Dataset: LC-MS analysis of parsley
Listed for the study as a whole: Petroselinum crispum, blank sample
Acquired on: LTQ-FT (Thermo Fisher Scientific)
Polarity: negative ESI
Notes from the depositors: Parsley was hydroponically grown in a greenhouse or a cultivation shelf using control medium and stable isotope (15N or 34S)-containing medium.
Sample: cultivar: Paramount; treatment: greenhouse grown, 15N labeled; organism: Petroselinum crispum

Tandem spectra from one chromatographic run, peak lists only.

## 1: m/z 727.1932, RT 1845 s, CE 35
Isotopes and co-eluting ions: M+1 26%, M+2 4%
321.0540[463]
386.9587[730]
405.1036[486]
623.1596[1185]
709.1675[10000]

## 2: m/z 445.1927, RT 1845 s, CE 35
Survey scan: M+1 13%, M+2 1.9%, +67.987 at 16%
399.2754[10000]
401.1763[1015]

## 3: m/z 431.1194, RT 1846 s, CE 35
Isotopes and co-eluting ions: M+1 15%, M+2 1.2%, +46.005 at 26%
136.9547[10000]
178.9928[735]
191.0329[446]
293.1526[617]
299.1678[1819]
311.1688[487]

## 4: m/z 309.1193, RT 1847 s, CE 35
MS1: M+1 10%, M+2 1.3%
88.9728[1362]
95.1135[537]
101.0210[5488]
113.0009[10000]
118.9274[9355]
125.0808[1146]
129.0968[453]
131.0191[3196]
142.9343[4202]
146.9914[3889]
149.0602[1047]
161.0464[1886]
178.9502[3313]
181.1468[951]
257.2031[826]
262.9318[876]
275.2311[936]
291.0635[1050]

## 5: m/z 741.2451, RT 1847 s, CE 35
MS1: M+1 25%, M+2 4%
309.1473[10000]
431.2087[821]
697.1389[4453]

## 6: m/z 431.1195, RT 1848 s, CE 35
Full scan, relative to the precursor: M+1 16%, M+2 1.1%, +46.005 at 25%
136.9082[10000]
179.0795[800]
293.0680[721]
299.0811[2090]
311.0577[645]

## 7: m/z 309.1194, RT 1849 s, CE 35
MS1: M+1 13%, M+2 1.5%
88.9232[2148]
100.9903[7241]
113.0277[10000]
118.9111[9717]
124.9518[945]
130.9526[2903]
143.1103[5083]
147.0870[4346]
148.8831[1263]
160.9958[2131]
179.1012[3726]
180.9221[803]
257.1577[784]
263.0890[710]
275.0839[1953]
291.1758[1074]

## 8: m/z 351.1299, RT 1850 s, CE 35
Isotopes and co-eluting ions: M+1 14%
127.1381[736]
171.0618[1158]
189.0781[10000]
231.0275[1267]
261.1402[2900]
291.2079[6909]
333.3038[848]

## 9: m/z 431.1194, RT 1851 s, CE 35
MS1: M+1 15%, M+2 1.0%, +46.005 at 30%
136.9312[10000]
179.0612[1229]
293.1376[543]
299.1044[1624]
310.9447[516]

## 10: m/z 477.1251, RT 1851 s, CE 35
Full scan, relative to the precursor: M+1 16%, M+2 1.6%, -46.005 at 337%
153.0983[5615]
160.9661[1248]
183.1702[1422]
207.0943[3953]
219.1688[10000]
233.0893[1895]
236.0145[1379]
237.2152[1864]
293.2264[1945]
309.1227[3333]
315.1782[2339]
337.0407[1403]
345.4266[3594]
353.2768[1876]
375.2790[2371]
387.2732[1846]
417.2461[1272]
430.9633[8516]
433.2598[2419]
440.3083[3301]
441.3108[1335]
459.0603[9380]

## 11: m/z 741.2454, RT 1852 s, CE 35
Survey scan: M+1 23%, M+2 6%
309.2264[10000]
431.2543[782]
619.1768[421]
696.2963[717]
697.2247[5503]

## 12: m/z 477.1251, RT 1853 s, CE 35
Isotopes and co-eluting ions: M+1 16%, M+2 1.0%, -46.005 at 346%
149.0772[1737]
153.0198[4763]
160.8326[3572]
190.9811[1350]
211.1200[2817]
219.0743[10000]
235.2867[1975]
271.3055[2006]
293.0894[8408]
311.3492[1265]
343.1266[1281]
344.1885[1946]
345.1362[1248]
361.3997[1482]
365.1491[1284]
366.9524[1547]
375.0374[1282]
405.3237[2036]
433.0898[4885]
435.0999[2200]
441.1199[6079]
459.3792[5581]

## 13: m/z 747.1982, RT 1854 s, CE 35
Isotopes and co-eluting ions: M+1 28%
315.0782[10000]

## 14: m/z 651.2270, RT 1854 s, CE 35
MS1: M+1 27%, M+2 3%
219.1169[1415]
220.1527[632]
431.1719[5229]
432.1899[10000]

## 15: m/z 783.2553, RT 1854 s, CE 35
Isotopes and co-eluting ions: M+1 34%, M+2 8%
287.9834[580]
291.3213[1270]
351.2297[10000]
411.1833[828]
431.2634[630]
432.3367[969]
451.2805[504]
483.3696[525]
484.9531[783]
511.3813[621]
513.5436[795]
563.1520[8506]
607.1655[848]
623.9606[1172]
640.0514[902]
661.3821[740]
693.4445[774]
720.3018[798]
737.4534[1201]
739.2063[3550]
764.6796[634]
765.3898[3479]

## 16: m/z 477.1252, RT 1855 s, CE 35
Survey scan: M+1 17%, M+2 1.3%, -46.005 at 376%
149.1790[1804]
152.9415[5718]
179.0256[1194]
190.9286[1218]
219.0531[3486]
233.1833[1096]
243.2664[1757]
275.0833[2969]
293.0521[8535]
309.1119[1294]
314.8936[2673]
329.0564[1299]
337.1961[1071]
345.0686[1864]
347.1657[2966]
357.1445[1959]
379.3654[1206]
387.2933[2966]
431.3089[10000]
433.3936[3909]
441.5013[1357]
459.0727[4331]

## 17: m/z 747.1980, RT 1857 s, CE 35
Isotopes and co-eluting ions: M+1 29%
315.1142[10000]

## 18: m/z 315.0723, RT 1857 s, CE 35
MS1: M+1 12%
108.0254[575]
109.0581[661]
135.0466[660]
151.0810[599]
152.0317[3687]
152.9517[10000]
163.0582[948]
164.9982[1290]
194.9991[472]
225.0712[969]

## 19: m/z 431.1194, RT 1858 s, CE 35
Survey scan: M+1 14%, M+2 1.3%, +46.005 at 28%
136.9464[10000]
138.0276[865]
179.1123[996]
191.0703[421]
293.0941[657]
299.0117[2482]
311.0549[480]

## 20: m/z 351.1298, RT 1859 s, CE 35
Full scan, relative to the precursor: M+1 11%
171.1092[822]
189.0430[10000]
231.1187[1300]
261.0777[3472]
291.1352[7280]
333.1103[439]

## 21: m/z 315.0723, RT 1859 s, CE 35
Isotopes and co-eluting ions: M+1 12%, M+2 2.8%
108.0033[628]
109.0625[731]
135.0538[1100]
151.1294[706]
152.0357[4128]
152.9598[10000]
163.0704[953]
164.9798[1389]
207.0680[432]
225.0429[1114]

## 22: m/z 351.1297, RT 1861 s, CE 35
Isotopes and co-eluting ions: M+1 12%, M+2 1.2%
171.0762[614]
189.1192[10000]
231.0972[1333]
261.0681[3726]
291.1878[9971]

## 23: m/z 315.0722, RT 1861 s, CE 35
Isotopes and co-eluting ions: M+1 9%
108.0029[519]
109.0458[903]
135.0324[1138]
151.0174[545]
151.9620[3923]
152.9968[10000]
162.9819[809]
164.9708[1492]
195.0093[428]
207.1625[470]
225.0984[751]

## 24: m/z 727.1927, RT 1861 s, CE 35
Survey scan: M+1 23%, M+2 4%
321.0944[652]
387.0297[742]
405.0624[792]
623.1148[1213]
624.1447[627]
709.1529[10000]
710.0949[4541]

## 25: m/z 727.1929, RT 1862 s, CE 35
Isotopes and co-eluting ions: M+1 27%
303.1871[442]
321.1692[574]
387.0098[703]
404.9867[652]
623.1300[1238]
709.1654[10000]
710.1760[2739]

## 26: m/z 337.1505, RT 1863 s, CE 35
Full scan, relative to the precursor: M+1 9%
112.9855[422]
126.9528[1259]
157.1218[799]
161.0451[1997]
171.0590[605]
178.9610[819]
189.1415[6289]
191.0331[445]
231.1954[643]
263.1573[1829]
274.9845[498]
277.2084[3110]
291.1530[10000]
293.0978[1865]
307.3461[794]
319.1118[7773]
322.3981[421]

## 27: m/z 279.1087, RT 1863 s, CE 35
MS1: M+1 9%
88.9569[487]
101.1010[623]
113.0093[635]
116.9233[10000]
118.9164[602]
159.0856[715]

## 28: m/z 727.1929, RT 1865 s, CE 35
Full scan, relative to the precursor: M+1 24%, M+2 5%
303.0794[475]
321.0888[649]
387.0674[723]
404.9662[655]
623.1402[1366]
709.1301[10000]

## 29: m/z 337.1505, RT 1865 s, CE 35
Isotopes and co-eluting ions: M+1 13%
100.9666[430]
112.9399[516]
129.0757[744]
161.0538[1140]
165.1725[429]
171.1323[565]
175.2101[501]
189.1962[4211]
202.0612[518]
219.1347[768]
248.8181[575]
258.8447[627]
263.0790[919]
277.1053[2598]
279.2538[999]
291.1861[10000]
293.2736[2013]
295.2066[428]
303.1730[1298]
319.2287[6411]

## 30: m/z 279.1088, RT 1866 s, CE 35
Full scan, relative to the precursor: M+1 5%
88.9685[442]
101.0190[564]
112.9711[720]
116.9352[10000]
159.1143[684]

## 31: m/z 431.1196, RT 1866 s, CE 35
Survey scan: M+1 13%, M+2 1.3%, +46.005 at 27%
137.0603[526]
150.0327[545]
166.9982[663]
168.0216[2549]
169.0858[611]
179.0563[591]
223.1554[433]
239.1165[903]
257.1823[2283]
283.0811[1156]
301.0710[10000]
389.2501[600]
415.0954[6294]

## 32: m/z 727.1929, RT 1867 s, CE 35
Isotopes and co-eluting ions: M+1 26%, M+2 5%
303.1183[564]
321.1242[670]
386.9955[830]
404.9976[423]
623.2222[1311]
709.1585[10000]

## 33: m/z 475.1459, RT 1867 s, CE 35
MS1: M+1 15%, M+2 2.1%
157.0332[1506]
173.1138[1351]
175.0838[1355]
215.0730[1031]
233.1101[421]
279.1373[414]
299.1380[1635]
357.3177[664]
369.1879[762]
395.2464[947]
413.3126[1174]
415.1489[5020]
430.2143[996]
439.2218[1201]
457.1852[10000]

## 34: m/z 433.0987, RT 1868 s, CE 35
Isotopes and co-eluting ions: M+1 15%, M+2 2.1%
136.9942[404]
150.0713[571]
167.0011[605]
168.0029[2512]
168.9931[689]
179.1184[489]
239.1489[1179]
257.1477[2021]
283.2066[936]
301.1117[10000]
389.1502[617]
415.1711[6274]

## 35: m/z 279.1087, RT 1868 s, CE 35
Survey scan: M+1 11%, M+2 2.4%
101.0185[814]
113.0472[551]
116.9621[10000]
118.9229[465]
159.0891[656]

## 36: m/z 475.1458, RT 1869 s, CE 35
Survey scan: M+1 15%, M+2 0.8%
156.9783[878]
173.0343[1426]
174.9445[1458]
191.1779[507]
214.9748[529]
299.1389[1677]
357.2273[526]
369.1986[834]
395.2778[577]
413.3044[884]
415.2220[4221]
439.1565[643]
457.2133[10000]

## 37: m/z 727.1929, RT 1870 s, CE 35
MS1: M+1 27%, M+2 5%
303.1253[465]
321.0349[652]
387.0815[708]
405.0828[516]
623.1769[1454]
709.1458[10000]

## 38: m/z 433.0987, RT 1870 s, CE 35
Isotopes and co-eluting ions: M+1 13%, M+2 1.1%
150.0640[699]
166.9516[479]
168.0431[2302]
169.0763[773]
223.0685[534]
239.1157[1250]
257.0491[2218]
283.1840[980]
301.0880[10000]
389.1858[710]
415.1480[5591]

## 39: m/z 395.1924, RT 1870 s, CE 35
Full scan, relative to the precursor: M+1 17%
142.9300[461]
148.1725[405]
215.1487[2686]
232.9794[5410]
241.1490[2012]
248.8745[433]
263.1819[946]
279.3068[640]
293.2928[695]
321.2079[452]
335.2184[798]
345.1943[642]
349.1948[10000]
351.2376[1277]
359.4339[491]
377.3387[5083]

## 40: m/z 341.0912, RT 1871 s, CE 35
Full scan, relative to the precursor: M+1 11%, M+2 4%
101.0228[4924]
112.9725[8237]
119.0152[9712]
124.9598[709]
130.8872[3557]
142.9247[7515]
149.0296[1171]
158.9882[2345]
161.0262[6440]
178.9583[10000]
207.1227[923]
249.0873[1547]
294.9926[1125]
296.0781[525]
323.0768[512]

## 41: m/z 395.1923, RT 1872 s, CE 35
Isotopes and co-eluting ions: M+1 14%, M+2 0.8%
125.0313[541]
130.9918[1247]
160.9312[1086]
215.1116[3850]
233.2120[3223]
263.1740[1910]
293.2516[575]
335.2631[475]
343.0600[620]
349.2278[10000]
351.2589[1744]
375.1306[656]
377.3837[3599]
380.3952[433]

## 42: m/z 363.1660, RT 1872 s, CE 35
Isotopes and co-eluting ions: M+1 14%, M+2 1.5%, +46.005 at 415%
112.9940[645]
119.0314[428]
147.0156[2156]
161.0237[1949]
164.9884[801]
179.0668[562]
183.0828[548]
201.1523[10000]

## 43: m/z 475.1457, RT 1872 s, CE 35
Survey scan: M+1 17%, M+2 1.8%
143.0517[415]
157.0115[2136]
172.9799[1877]
174.2178[647]
175.0856[1980]
176.0681[514]
215.0729[681]
299.1703[1914]
300.1855[605]
339.2657[624]
357.2247[704]
369.2197[1065]
395.2141[851]
413.2440[1631]
414.2549[557]
415.1669[4485]
416.2940[2426]
439.2116[1619]
440.2829[790]
457.2009[10000]
458.2844[5781]

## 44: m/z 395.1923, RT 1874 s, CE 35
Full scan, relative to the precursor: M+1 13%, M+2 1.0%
160.9898[495]
178.9384[470]
215.1246[1219]
233.2194[2083]
293.1951[693]
349.2635[10000]
377.2000[1067]

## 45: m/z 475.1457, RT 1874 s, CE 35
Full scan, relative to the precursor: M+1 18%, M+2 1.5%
156.9892[2174]
157.9519[812]
173.1279[1682]
174.0302[743]
175.0322[2462]
176.1508[711]
215.1209[475]
216.0134[508]
299.2161[1595]
300.2209[1124]
369.1976[573]
370.2464[1031]
395.3115[486]
396.3636[660]
413.3379[886]
414.4639[1890]
415.2264[3418]
416.2614[3748]
439.2797[1214]
440.3377[1029]
457.1637[8311]
458.1832[10000]

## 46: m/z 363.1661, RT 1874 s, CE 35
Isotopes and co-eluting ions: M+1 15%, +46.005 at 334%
112.9413[475]
147.0936[1851]
153.1234[432]
161.0446[2009]
165.1536[679]
183.0706[578]
201.0324[10000]

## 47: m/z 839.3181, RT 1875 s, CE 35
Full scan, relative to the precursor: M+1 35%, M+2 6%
417.1017[461]
474.1545[446]
475.2679[10000]
493.2601[447]
497.2899[467]
513.2982[696]
528.7618[645]
589.3359[1178]
663.0850[445]
664.0005[905]
677.3168[541]
688.9149[989]
695.8438[627]
733.3074[1247]
795.5351[1055]
821.2263[486]

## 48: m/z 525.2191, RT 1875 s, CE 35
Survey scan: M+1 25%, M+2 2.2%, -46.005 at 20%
325.2203[559]
349.2708[489]
363.0793[445]
465.2548[452]
479.2707[10000]
481.1918[620]

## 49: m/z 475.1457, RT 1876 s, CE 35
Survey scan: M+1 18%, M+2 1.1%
156.9910[1736]
173.0614[1516]
174.0428[765]
174.9849[1958]
214.9547[1109]
299.1194[952]
300.1302[1091]
339.1548[475]
340.2476[576]
357.2892[408]
358.2786[550]
369.1302[644]
370.1669[433]
395.4576[556]
396.2341[764]
413.1575[736]
414.1057[1588]
415.1393[1829]
416.1810[3638]
440.2304[1229]
457.1247[6133]
458.2305[10000]

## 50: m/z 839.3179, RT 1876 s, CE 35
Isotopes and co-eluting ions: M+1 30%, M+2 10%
315.1204[721]
341.1748[1075]
459.1315[579]
475.1414[10000]
521.1407[762]
545.0212[477]
741.1929[897]
779.2927[648]
795.6386[889]
803.2400[600]

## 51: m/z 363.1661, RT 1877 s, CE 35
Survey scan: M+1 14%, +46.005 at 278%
113.0196[428]
147.1515[1732]
161.0279[1467]
165.0972[586]
179.0221[402]
183.0730[547]
201.0617[10000]

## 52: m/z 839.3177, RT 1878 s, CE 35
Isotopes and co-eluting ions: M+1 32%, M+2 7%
475.1293[10000]
571.4760[463]
821.3005[607]

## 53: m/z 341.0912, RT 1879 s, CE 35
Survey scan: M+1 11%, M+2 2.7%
101.0088[4807]
113.0490[9624]
119.0244[7158]
125.0689[1061]
130.9860[2595]
143.0466[5562]
148.9414[1281]
159.0436[2194]
160.8461[6445]
177.0513[490]
178.9543[10000]
249.0895[1309]
295.2160[1111]
323.1262[764]

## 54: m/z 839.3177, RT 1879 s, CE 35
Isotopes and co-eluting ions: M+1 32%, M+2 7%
309.3021[1149]
315.3590[830]
316.2665[1522]
379.1079[699]
383.3751[567]
428.9083[1089]
436.9376[959]
468.2927[502]
475.1081[10000]
476.4321[5908]
497.3679[1129]
502.2988[761]
538.1828[1675]
541.9363[3235]
724.3742[1842]
762.4338[2179]
768.5367[568]
804.1834[1158]
806.1042[699]
822.2791[2595]

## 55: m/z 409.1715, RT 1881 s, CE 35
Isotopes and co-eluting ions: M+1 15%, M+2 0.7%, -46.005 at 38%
363.1297[10000]

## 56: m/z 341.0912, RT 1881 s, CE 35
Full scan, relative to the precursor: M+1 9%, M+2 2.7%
100.9974[5698]
112.9789[6924]
118.8681[10000]
125.1344[735]
129.0747[600]
130.9915[3159]
143.0776[6841]
149.0721[1250]
159.0732[1813]
160.9995[7129]
176.9618[430]
179.1546[6372]
208.8481[714]
249.0938[1498]
295.1680[1214]
297.2211[659]
323.3030[678]

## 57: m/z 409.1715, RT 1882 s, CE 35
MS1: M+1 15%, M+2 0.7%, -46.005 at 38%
131.0279[2952]
143.0206[1064]
149.0086[1991]
161.1299[1262]
183.0434[1880]
206.0548[1833]
233.2946[1217]
234.2957[1339]
243.2941[1339]
250.8247[1963]
256.8484[1528]
258.9052[987]
268.0878[927]
277.1404[1681]
278.1938[6240]
305.0819[1221]
322.3110[1379]
362.1615[2510]
364.1877[2700]
366.4102[2644]
367.2910[1874]
392.2083[10000]

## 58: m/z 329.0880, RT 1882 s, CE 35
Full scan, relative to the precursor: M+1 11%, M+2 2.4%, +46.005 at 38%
166.9670[10000]

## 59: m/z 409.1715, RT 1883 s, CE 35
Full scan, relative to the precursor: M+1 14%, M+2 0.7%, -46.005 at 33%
277.0841[1139]
293.1468[526]
363.2198[10000]

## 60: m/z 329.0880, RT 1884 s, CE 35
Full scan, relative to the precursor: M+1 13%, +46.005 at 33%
166.9872[10000]

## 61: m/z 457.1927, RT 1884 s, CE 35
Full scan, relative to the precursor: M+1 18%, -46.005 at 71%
163.0563[795]
283.1229[515]
325.1834[760]
411.2854[10000]
413.3708[631]

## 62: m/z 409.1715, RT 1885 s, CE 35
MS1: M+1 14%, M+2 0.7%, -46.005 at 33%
174.9267[627]
180.1949[1840]
202.9563[1135]
203.7913[625]
249.2092[1877]
277.2744[5215]
278.3218[1201]
288.8563[627]
292.9425[795]
319.9521[858]
342.1333[815]
350.6914[1190]
353.1412[438]
361.9323[1879]
364.2540[10000]
365.1935[856]
367.3037[2450]
391.3058[2054]

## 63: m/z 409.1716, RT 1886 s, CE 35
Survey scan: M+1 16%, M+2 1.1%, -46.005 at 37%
161.0857[1068]
185.2187[488]
190.9791[409]
199.1413[549]
203.2550[792]
233.0850[2355]
233.9403[455]
237.0848[1271]
245.2115[455]
277.1887[5640]
279.1777[512]
293.1402[1268]
297.0394[453]
348.2013[408]
361.1903[520]
363.2827[10000]
365.1932[2384]
391.2513[3003]
